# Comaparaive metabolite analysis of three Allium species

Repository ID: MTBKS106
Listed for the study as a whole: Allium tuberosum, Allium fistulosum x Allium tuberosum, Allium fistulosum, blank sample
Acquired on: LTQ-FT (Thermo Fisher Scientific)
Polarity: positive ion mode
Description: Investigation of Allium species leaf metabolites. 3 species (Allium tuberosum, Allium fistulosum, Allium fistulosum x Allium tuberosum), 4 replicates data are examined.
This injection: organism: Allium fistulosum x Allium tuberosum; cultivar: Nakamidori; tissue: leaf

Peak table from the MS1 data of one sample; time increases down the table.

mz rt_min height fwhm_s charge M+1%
535.950 7.99 1.6e4 21 - -
329.007 8.02 8.5e4 55 - -
892.014 8.02 1.8e4 13 - -
249.206 8.05 5.9e4 54 1 21
418.156 8.05 2.3e4 32 - -
532.136 8.10 2.9e4 22 - -
178.053 8.13 5.2e4 10 - -
370.080 8.13 2.3e4 41 - -
209.102 8.16 4.1e4 20 - -
456.052 8.16 1.8e4 16 - -
455.048 8.18 8.6e4 73 1 20
380.033 8.18 8.2e4 14 - -
333.986 8.18 3.2e4 75 - -
294.264 8.18 2.5e4 26 - -
856.173 8.18 1.9e4 44 - -
609.299 8.18 1.8e4 169 - -
315.093 8.21 2.6e4 6 - -
797.164 8.21 2.4e4 33 - -
376.044 8.21 2.4e4 16 - -
235.181 8.24 1.1e5 8 - -
810.433 8.24 2.3e4 24 - -
663.143 8.31 2.3e4 35 - -
315.093 8.31 2.0e4 14 - -
224.012 8.31 1.9e4 17 - -
178.053 8.34 5.6e4 17 - -
380.975 8.34 4.1e4 20 - -
588.062 8.34 3.0e4 32 - -
195.088 8.34 2.8e4 21 - -
589.070 8.34 2.7e4 36 - -
332.978 8.34 1.6e4 71 - -
1103.701 8.37 1.6e4 28 - -
739.158 8.42 2.0e4 25 - -
205.064 8.42 1.7e4 20 - -
294.264 8.44 2.2e4 60 - -
531.064 8.47 2.8e4 24 - -
209.102 8.47 2.1e4 23 - -
422.001 8.47 1.7e4 30 - -
379.967 8.50 6.6e4 33 - -
210.061 8.50 3.6e4 29 - -
397.043 8.50 3.2e4 29 - -
275.980 8.53 2.5e4 29 - -
540.947 8.53 1.6e4 21 - -
178.053 8.55 6.3e4 9 - -
363.996 8.55 3.7e4 21 - -
443.048 8.55 2.3e4 21 - -
271.001 8.55 2.1e4 19 - -
605.137 8.55 1.6e4 37 - -
438.069 8.58 2.4e4 21 - -
350.053 8.60 1.7e4 44 - -
205.064 8.63 2.2e4 15 - -
810.399 8.71 3.5e4 37 - -
376.043 8.71 1.9e4 15 - -
609.259 8.74 2.5e4 108 - -
249.206 8.77 4.1e4 7 - -
224.012 8.77 2.4e4 18 - -
236.184 8.77 2.0e4 53 - -
612.208 8.77 1.9e4 43 - -
182.985 8.77 1.6e4 26 - -
389.111 8.82 3.8e4 22 - -
249.206 8.85 4.6e4 14 - -
210.061 8.85 1.7e4 14 - -
266.232 8.91 3.4e4 44 1 26
235.181 8.97 1.1e5 7 - -
249.206 9.00 4.3e4 23 - -
171.076 9.00 2.2e4 21 - -
235.180 9.03 1.2e5 50 - -
1119.724 9.03 2.0e4 121 - -
539.612 9.03 1.6e4 29 - -
312.028 9.09 1.6e4 27 - -
389.111 9.15 3.1e4 109 - -
193.554 9.15 2.1e4 31 - -
249.207 9.18 3.7e4 9 1 27
235.180 9.23 1.1e5 32 1 17
540.612 9.23 2.5e4 68 3 72
324.207 9.29 1.5e4 70 - -
224.012 9.32 2.6e4 51 - -
810.934 9.32 1.9e4 128 - -
609.290 9.34 4.3e4 76 - -
810.373 9.34 2.5e4 119 - -
508.188 9.40 1.8e4 22 - -
249.206 9.43 4.2e4 16 - -
812.418 9.45 1.5e4 62 - -
376.042 9.48 2.1e4 85 - -
610.294 9.48 1.7e4 23 - -
266.232 9.51 3.2e4 53 - -
182.985 9.51 1.8e4 10 - -
274.006 9.53 2.3e4 35 - -
329.006 9.53 2.0e4 25 - -
182.985 9.59 1.7e4 10 - -
235.180 9.64 1.0e5 24 1 15
469.353 9.64 2.6e4 75 - -
540.946 9.70 1.8e4 28 - -
274.006 9.70 1.8e4 10 - -
182.985 9.76 1.8e4 24 - -
195.088 9.82 3.2e4 38 - -
810.875 9.90 2.2e4 103 - -
249.207 9.96 3.4e4 10 - -
274.006 9.96 2.6e4 19 - -
195.088 9.99 2.5e4 9 - -
235.180 10.08 1.0e5 29 - -
